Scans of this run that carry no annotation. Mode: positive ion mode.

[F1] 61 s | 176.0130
106.992 31
116.977 27
120.942 29
120.956 34
122.948 55
123.953 37
133.973 27
138.950 52
156.961 100
158.968 32

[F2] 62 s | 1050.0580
63.058 10
129.052 100
430.293 8
743.743 8
873.548 7
915.608 12
938.143 10
943.983 20

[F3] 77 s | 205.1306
106.965 64
120.956 56
128.955 49
131.082 43
133.976 67
138.965 100
152.963 45
156.969 43
174.984 44
188.144 62

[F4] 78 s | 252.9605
155.919 31
163.953 30
167.908 34
198.931 62
211.254 31
216.939 40
234.948 100
235.947 37
236.955 31
252.958 46

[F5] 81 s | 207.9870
98.941 36
120.953 100
136.080 35
138.962 29
138.993 30
140.957 31
150.001 29
156.974 30
161.933 34
201.993 47

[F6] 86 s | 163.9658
106.075 36
116.051 33
116.928 35
119.083 25
130.948 26
133.978 100
134.940 34
138.948 41
142.984 43

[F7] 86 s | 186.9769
105.073 53
106.965 61
115.968 49
116.934 96
120.956 99
122.957 100
139.959 49
162.917 58
168.964 51
174.986 60

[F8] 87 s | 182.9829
88.952 50
98.960 54
116.931 55
120.960 51
124.973 53
126.967 53
132.968 49
133.978 100
146.970 47
173.963 48

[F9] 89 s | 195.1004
118.966 45
124.020 64
127.938 39
128.057 49
135.936 40
138.956 65
146.970 49
156.959 71
169.949 41
174.971 100

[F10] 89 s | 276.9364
116.929 50
120.958 54
180.946 53
183.939 47
187.105 48
188.942 50
203.925 57
207.894 46
217.076 57
234.951 100

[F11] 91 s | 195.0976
116.951 53
134.935 70
138.950 49
155.000 43
156.959 100
158.973 52
164.945 37
167.079 37
174.975 56
186.925 47

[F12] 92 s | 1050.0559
129.051 100
129.069 26
129.125 15
289.142 16
814.160 19
840.113 18
843.560 13
856.565 26
869.398 14
878.802 17

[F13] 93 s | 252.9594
146.107 45
148.919 48
167.922 39
183.915 40
192.035 39
208.935 41
209.966 41
216.935 64
234.950 100
236.944 70

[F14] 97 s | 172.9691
92.905 69
100.965 51
126.954 45
133.982 45
134.939 96
135.943 71
138.955 100
151.000 45
156.967 65
170.960 57

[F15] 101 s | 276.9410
134.940 46
136.940 53
144.105 51
170.958 45
186.928 46
200.951 66
206.900 45
210.895 71
234.957 100
242.919 52

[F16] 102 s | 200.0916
120.962 31
136.973 25
138.950 82
138.967 34
139.947 25
145.063 27
152.960 27
156.962 100
174.973 60
184.974 53

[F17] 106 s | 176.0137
96.993 35
107.051 34
116.987 40
121.949 46
122.955 37
131.997 32
138.953 100
155.991 36
156.964 97
174.124 36

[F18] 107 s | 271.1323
129.052 11
134.939 28
170.999 34
180.928 38
182.151 34
191.941 23
198.933 100
214.920 30
231.941 31
244.937 26

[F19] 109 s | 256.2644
125.940 42
138.963 100
156.977 38
167.916 36
174.981 38
191.941 42
198.936 37
200.921 57
215.022 40
230.932 50

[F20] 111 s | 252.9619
150.966 27
167.885 29
172.931 31
178.934 38
180.933 30
198.930 100
216.942 28
218.931 27
234.945 80
236.957 30

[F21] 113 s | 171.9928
66.897 33
91.900 30
100.955 31
116.932 100
120.995 41
128.068 31
134.945 57
138.951 61
152.953 41
156.959 66

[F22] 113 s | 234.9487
122.969 35
124.972 37
135.936 40
150.963 42
154.943 36
184.955 36
185.134 42
192.930 47
194.958 43
234.951 100

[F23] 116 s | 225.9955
98.961 48
104.957 55
114.958 49
120.954 100
156.974 55
166.930 51
174.989 64
179.966 56
194.926 55
209.122 76

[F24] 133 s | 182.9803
97.958 100
106.966 58
115.966 38
116.973 81
120.954 38
125.013 38
126.967 77
128.960 35
133.978 36
142.985 76

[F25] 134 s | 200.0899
96.936 48
107.000 66
120.954 82
122.952 44
134.100 55
140.958 45
156.960 52
156.975 100
162.971 53
168.973 52

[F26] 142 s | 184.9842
98.969 70
106.964 55
115.967 100
116.970 82
120.952 75
127.940 53
136.975 44
138.961 52
149.967 51
165.088 47

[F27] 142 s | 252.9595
164.955 35
171.095 33
198.925 92
198.950 37
199.931 40
200.927 38
216.938 100
218.932 35
234.945 63
252.963 35

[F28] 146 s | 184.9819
104.009 44
106.961 40
112.990 39
116.972 100
118.968 40
124.973 39
126.966 48
142.980 44
146.955 41
163.963 47

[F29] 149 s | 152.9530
116.933 100
117.934 55
118.972 36
134.947 49

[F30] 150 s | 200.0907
96.938 39
110.939 37
136.922 40
140.959 37
156.964 99
162.935 38
174.970 100
175.973 39
176.977 56
180.941 49

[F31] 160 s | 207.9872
101.957 31
119.018 48
138.963 100
152.951 38
156.974 26
174.947 28
174.983 25

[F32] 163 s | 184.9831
106.963 57
116.926 83
120.950 71
122.954 85
124.975 48
126.962 47
127.938 53
128.062 48
133.979 100
172.084 57

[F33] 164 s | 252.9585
174.985 39
180.925 48
183.952 43
198.932 68
198.956 38
216.929 100
217.928 39
234.950 96
236.957 38
240.919 36

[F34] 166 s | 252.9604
119.912 33
158.930 41
165.964 38
178.923 50
184.980 38
198.928 100
199.933 58
200.954 43
216.944 50
234.949 66

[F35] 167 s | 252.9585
47.038 43
157.903 46
181.923 46
192.946 47
193.115 46
198.927 99
200.921 100
216.942 46
234.952 61
236.949 45

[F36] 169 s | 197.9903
104.957 16
110.924 20
118.933 16
134.939 18
138.952 15
140.962 17
146.967 18
156.964 37
172.941 15
174.973 100

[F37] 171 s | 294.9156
134.938 46
142.124 52
160.130 57
183.143 100
196.922 50
240.937 51
250.922 72
267.089 46
269.891 61
269.924 65

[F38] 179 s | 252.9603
101.951 27
109.100 30
150.958 34
183.914 26
198.921 64
208.931 32
216.940 100
218.927 28
233.915 26
234.955 31

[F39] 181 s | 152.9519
110.008 100
111.033 33
116.933 52
128.017 33
134.942 39
136.938 29
143.001 44

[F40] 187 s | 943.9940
611.652 24
687.205 44
782.686 30
809.285 26
843.324 13
852.731 9
856.170 17
882.932 20
917.621 23
943.990 100

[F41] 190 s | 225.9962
119.962 41
138.960 39
156.968 48
156.985 36
160.911 49
160.949 55
167.955 47
173.921 40
174.983 100
176.993 52

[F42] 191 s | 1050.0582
126.020 23
129.053 100
130.056 24
135.056 28
413.277 21
675.733 26
809.517 28
857.241 41
898.482 21
1005.931 23

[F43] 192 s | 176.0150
88.956 50
116.927 46
116.979 66
118.963 51
120.954 53
133.980 100
138.951 65
156.962 86
158.968 94
158.979 52

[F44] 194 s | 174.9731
106.991 42
115.969 35
116.979 32
119.929 35
122.958 31
138.952 63
140.955 35
142.966 40
156.962 100
158.970 36

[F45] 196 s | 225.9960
116.951 41
131.088 45
138.965 39
140.980 46
146.924 50
147.139 51
156.971 44
170.071 47
174.907 41
174.984 100

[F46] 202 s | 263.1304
123.026 61
136.919 40
154.938 100
167.112 40
173.942 42
185.039 41
188.942 49
198.950 43
208.021 43
216.944 41

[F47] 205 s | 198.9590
95.089 42
106.996 34
120.949 39
135.118 35
135.939 40
138.958 100
139.952 35
156.965 56
158.971 45
176.981 37

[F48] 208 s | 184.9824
88.952 43
89.957 52
97.962 43
115.966 100
116.059 47
116.973 57
124.973 79
131.972 52
165.987 61
172.972 48

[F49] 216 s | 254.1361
167.921 33
191.939 39
198.926 83
202.982 31
203.919 36
216.937 46
218.937 35
233.152 35
234.951 100
235.962 34

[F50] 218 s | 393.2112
135.134 42
149.029 47
149.038 61
203.104 44
232.089 47
286.879 42
333.096 46
360.881 50
390.358 44
393.209 100

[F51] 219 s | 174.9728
88.950 55
123.893 58
133.934 53
134.940 40
138.948 84
154.988 51
155.062 44
156.962 73
158.959 42
174.974 100

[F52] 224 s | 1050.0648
129.051 100
130.058 12
776.739 9
848.742 16
870.626 13
876.721 14
891.718 8
904.171 11
923.544 12
945.949 10

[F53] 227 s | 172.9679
107.963 37
116.934 51
124.977 37
130.008 61
132.006 40
134.946 50
138.947 100
152.953 44
156.960 38
158.088 36

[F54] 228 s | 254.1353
102.950 42
186.904 46
188.925 41
198.932 97
199.911 40
199.939 46
216.937 100
217.939 59
234.955 100
241.185 45

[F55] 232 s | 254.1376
67.050 29
96.997 30
147.064 40
183.904 29
183.941 33
198.930 100
199.931 28
216.932 29
217.082 31
234.947 55

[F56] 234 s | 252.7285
106.996 59
154.996 49
182.912 58
192.008 51
192.944 50
194.962 56
216.943 100
217.937 91
230.933 68
235.947 56

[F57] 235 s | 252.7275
109.102 42
111.017 45
111.967 40
133.118 39
154.931 38
175.113 43
185.120 38
226.181 38
234.949 100
246.253 41

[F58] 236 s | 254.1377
141.068 25
156.917 29
165.099 25
180.920 29
198.929 100
198.970 30
216.934 60
234.935 29
236.949 27
242.141 28

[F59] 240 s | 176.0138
94.901 35
122.956 48
138.954 39
139.950 45
140.961 60
146.975 44
149.118 71
156.963 100
166.959 41
170.100 44

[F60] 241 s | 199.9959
107.018 33
116.979 29
128.953 34
138.950 100
156.962 58
158.972 40
176.979 46
183.988 34
188.978 31
189.939 32

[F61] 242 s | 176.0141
98.955 37
122.946 64
128.960 38
138.949 29
138.965 34
139.948 33
153.015 33
156.960 100
157.973 40
160.974 36

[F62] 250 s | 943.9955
115.043 44
289.145 30
317.141 33
723.822 29
779.654 38
784.719 33
794.793 41
796.027 31
850.077 38
943.982 100

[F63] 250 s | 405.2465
185.112 43
197.101 47
242.935 43
271.057 44
288.993 54
320.229 51
346.879 55
351.013 54
381.071 44
405.252 100

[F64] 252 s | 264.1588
46.967 52
136.078 56
145.019 51
159.023 53
164.076 76
181.064 100
194.078 70
198.931 67
246.909 51
264.161 77

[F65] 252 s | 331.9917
148.162 73
156.065 71
179.080 71
208.931 91
213.918 71
233.127 100
243.882 89
283.936 87
290.884 80
329.206 76

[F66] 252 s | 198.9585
90.886 32
108.017 32
120.951 83
138.951 37
140.958 41
156.961 100
158.974 32
163.912 40
168.967 36
174.973 84

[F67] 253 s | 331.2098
111.084 17
173.014 13
191.939 13
194.914 20
214.921 17
231.874 14
231.910 18
271.870 17
302.914 14
331.210 100

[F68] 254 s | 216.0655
87.963 46
101.955 43
106.953 100
111.012 42
116.947 49
117.080 64
122.923 42
124.018 47
141.068 41
144.950 63

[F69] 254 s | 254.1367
106.061 48
143.087 48
167.973 46
194.903 54
195.078 48
198.926 44
200.931 49
216.937 48
217.942 44
234.947 100

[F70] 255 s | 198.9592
79.901 41
115.958 39
120.952 61
138.952 100
139.952 37
156.962 60
174.974 54
176.975 61
180.056 40
189.049 41

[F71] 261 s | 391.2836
85.057 42
129.053 34
149.019 100
201.038 38
213.071 37
264.079 37
293.367 34
295.922 32
356.895 34
357.016 41

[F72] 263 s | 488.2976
282.208 76
316.840 87
332.779 78
333.888 100
335.256 76
340.877 80
370.855 76
420.828 81
428.914 76
434.837 74

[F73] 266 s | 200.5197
106.993 94
120.951 55
123.042 58
157.960 92
158.011 57
158.973 93
159.971 100
171.124 66
189.130 60
194.993 57

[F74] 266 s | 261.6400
107.084 100
152.955 82
154.933 62
161.136 77
164.925 69
169.091 90
182.975 63
226.920 63
236.946 68
244.938 87

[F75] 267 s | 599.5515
297.112 11
397.139 12
421.801 10
443.454 14
457.300 10
460.424 23
473.794 15
485.015 10
491.798 11
599.549 100

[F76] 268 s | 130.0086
98.961 40
106.401 6
116.928 100
120.931 54

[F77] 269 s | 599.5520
261.051 27
265.099 27
348.300 26
402.863 26
426.017 24
446.271 30
461.423 27
504.261 25
542.808 28
599.550 100

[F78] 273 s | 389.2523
149.020 8
226.948 8
259.956 8
272.835 8
282.904 8
300.891 8
302.844 8
307.895 8
311.896 10
389.252 100

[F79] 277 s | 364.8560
140.139 100
252.196 65
253.926 59
261.177 56
275.911 56
277.099 55
294.886 64
307.176 58
338.301 62
358.164 60

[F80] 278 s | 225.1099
101.951 61
105.944 49
136.978 41
138.962 100
170.958 43
174.983 61
176.911 43
181.054 43
184.966 49
210.116 46

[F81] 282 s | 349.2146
137.087 22
194.878 27
234.191 100
235.186 40
252.100 21
258.184 28
260.197 40
286.178 23
319.236 21
340.907 26

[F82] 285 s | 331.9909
109.064 100
131.068 94
219.066 90
223.903 83
260.961 85
266.956 92
270.965 85
275.079 83
309.247 81
313.177 88

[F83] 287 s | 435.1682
90.947 31
147.112 30
161.143 30
232.993 29
267.060 100
269.057 42
277.054 68
279.058 29
344.008 28
360.016 33

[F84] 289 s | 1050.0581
129.052 100
129.070 20
132.089 26
237.113 27
265.100 21
269.101 26
347.209 26
732.205 25
791.105 21
871.037 21

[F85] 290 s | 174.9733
106.965 41
115.056 40
116.932 36
118.929 36
138.953 100
140.952 36
150.966 36
156.968 38
163.189 40
174.973 36

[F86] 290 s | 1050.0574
129.055 100
291.122 27
770.937 17
797.652 20
824.205 22
835.851 18
868.960 24
944.015 17
954.847 17
992.575 19

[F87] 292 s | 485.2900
224.061 74
336.008 68
354.992 69
412.298 65
413.287 87
430.292 65
449.249 66
451.876 68
466.323 100
470.304 68

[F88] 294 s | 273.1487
59.050 55
107.093 52
113.992 56
142.951 56
158.983 50
185.099 54
206.108 63
214.911 50
230.926 61
235.118 100

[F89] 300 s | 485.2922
337.253 30
359.919 25
395.903 24
411.959 26
412.283 100
413.282 53
430.297 41
431.292 28
447.538 26
449.426 26

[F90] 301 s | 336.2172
115.002 17
153.091 17
175.060 17
185.120 18
227.047 19
234.185 21
274.178 32
292.190 100
293.191 41
294.913 22

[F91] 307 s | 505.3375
135.042 4
140.091 4
274.828 4
279.123 3
360.013 5
390.327 4
432.782 4
486.257 4
503.574 3
505.335 100

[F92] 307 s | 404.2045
123.084 49
164.928 54
180.987 58
215.911 50
227.143 50
232.930 53
233.033 51
280.110 60
301.135 100
355.075 63

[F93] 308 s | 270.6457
160.071 65
167.076 56
180.075 53
184.141 54
200.156 83
204.104 54
213.130 76
222.141 56
227.176 56
244.135 100

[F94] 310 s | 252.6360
113.991 66
140.155 60
170.053 52
171.124 59
188.084 53
209.158 69
216.133 55
217.120 57
222.136 100
226.118 52

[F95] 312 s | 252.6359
105.071 66
121.099 76
135.120 63
142.017 100
159.124 72
183.100 70
191.098 85
192.208 80
201.111 70
210.219 65

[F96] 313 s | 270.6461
141.131 51
146.100 47
171.074 49
203.029 45
217.087 61
222.135 47
235.127 88
244.124 78
253.136 100
262.148 49

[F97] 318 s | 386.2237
117.943 26
154.067 27
155.067 26
175.075 26
183.064 49
201.078 37
219.092 100
237.103 62
250.181 27
304.009 28

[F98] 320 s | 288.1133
99.077 31
121.067 33
121.964 26
131.994 26
145.124 67
173.043 28
196.936 38
201.081 100
210.014 31
240.156 29

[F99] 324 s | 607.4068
172.010 30
305.079 30
357.196 38
397.000 38
413.802 34
430.833 30
471.163 30
484.897 41
494.808 38
607.402 100

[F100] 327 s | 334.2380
230.917 34
234.183 100
235.189 54
236.941 36
280.229 33
294.910 35
298.892 43
305.211 44
306.210 47
334.236 92

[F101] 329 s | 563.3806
127.079 32
310.102 32
312.075 30
402.855 36
410.227 41
410.364 32
442.659 38
544.277 36
561.359 100
563.372 93

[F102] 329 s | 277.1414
109.052 43
116.929 40
123.066 46
130.893 44
190.013 40
194.903 37
201.053 38
219.921 45
221.056 38
234.954 100

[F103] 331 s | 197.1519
94.077 46
98.971 42
114.975 66
116.972 43
120.957 40
129.021 44
134.946 100
138.954 82
140.958 42
174.988 58

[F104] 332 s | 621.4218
135.046 33
141.094 43
157.081 34
322.212 36
353.269 33
417.385 36
437.204 32
441.432 41
452.956 48
621.416 100

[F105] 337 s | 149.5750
88.012 25
89.048 28
105.033 100
107.070 27
119.054 30
122.022 34
124.007 28
134.086 32
134.938 21
145.098 28

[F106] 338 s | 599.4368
109.096 24
115.075 26
117.089 100
274.040 30
378.209 24
392.386 32
437.186 33
443.844 34
466.153 25
507.238 32

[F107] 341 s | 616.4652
131.075 65
169.105 69
319.186 74
328.044 71
336.055 74
351.032 100
366.187 82
407.881 78
459.085 69
527.725 51

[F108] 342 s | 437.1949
95.079 35
150.089 36
273.849 44
281.146 36
290.124 38
329.874 39
331.173 36
342.853 41
385.837 47
437.196 100

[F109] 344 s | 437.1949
147.122 25
209.081 27
272.891 29
288.901 23
296.162 23
300.890 27
323.145 24
337.158 27
378.229 24
437.194 100

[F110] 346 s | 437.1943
130.995 30
238.953 33
243.866 29
311.043 27
324.120 30
328.196 27
332.900 33
365.875 34
392.237 27
437.192 100

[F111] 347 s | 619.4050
207.080 33
243.028 35
276.924 44
361.226 34
382.853 36
438.756 39
457.160 33
537.255 41
558.032 36
619.398 100

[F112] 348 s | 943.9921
289.147 43
437.202 46
461.194 34
588.378 53
638.964 44
650.740 38
702.466 40
755.841 35
811.630 36
943.984 100

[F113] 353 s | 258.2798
112.925 45
113.060 46
123.080 39
132.086 47
133.092 100
136.917 42
146.093 55
147.108 42
188.138 45
234.955 40

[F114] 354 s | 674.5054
117.090 55
124.966 85
137.057 62
175.125 60
184.058 52
205.165 66
234.253 70
407.221 100
452.753 54
583.906 59

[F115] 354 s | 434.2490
48.956 75
109.102 95
197.107 87
253.102 100
290.721 84
311.186 79
313.176 74
338.962 92
375.249 80
407.189 79

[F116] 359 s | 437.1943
131.004 9
195.095 10
279.127 10
308.845 10
318.173 9
318.294 9
350.868 9
373.274 11
388.465 11
437.192 100

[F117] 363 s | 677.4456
133.969 29
292.894 27
338.242 30
436.750 32
437.195 100
453.241 34
455.188 41
499.847 31
636.749 27
677.444 78

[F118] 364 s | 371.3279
108.865 12
113.096 12
115.079 14
198.117 12
199.065 13
268.262 100
269.265 35
321.131 15
325.138 13
354.884 12

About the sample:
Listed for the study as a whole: Acropora, Porites
MS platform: maXis
Preparation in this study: Tissue discs extracted in 70% methanol/30% water; Bruker maXis qTOF, water-acetonitrile gradient with 0.1% formic acid, 0.5 ml/min, positive mode data-dependent MS/MS.
Run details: method: maXis qTOF positive mode
Study: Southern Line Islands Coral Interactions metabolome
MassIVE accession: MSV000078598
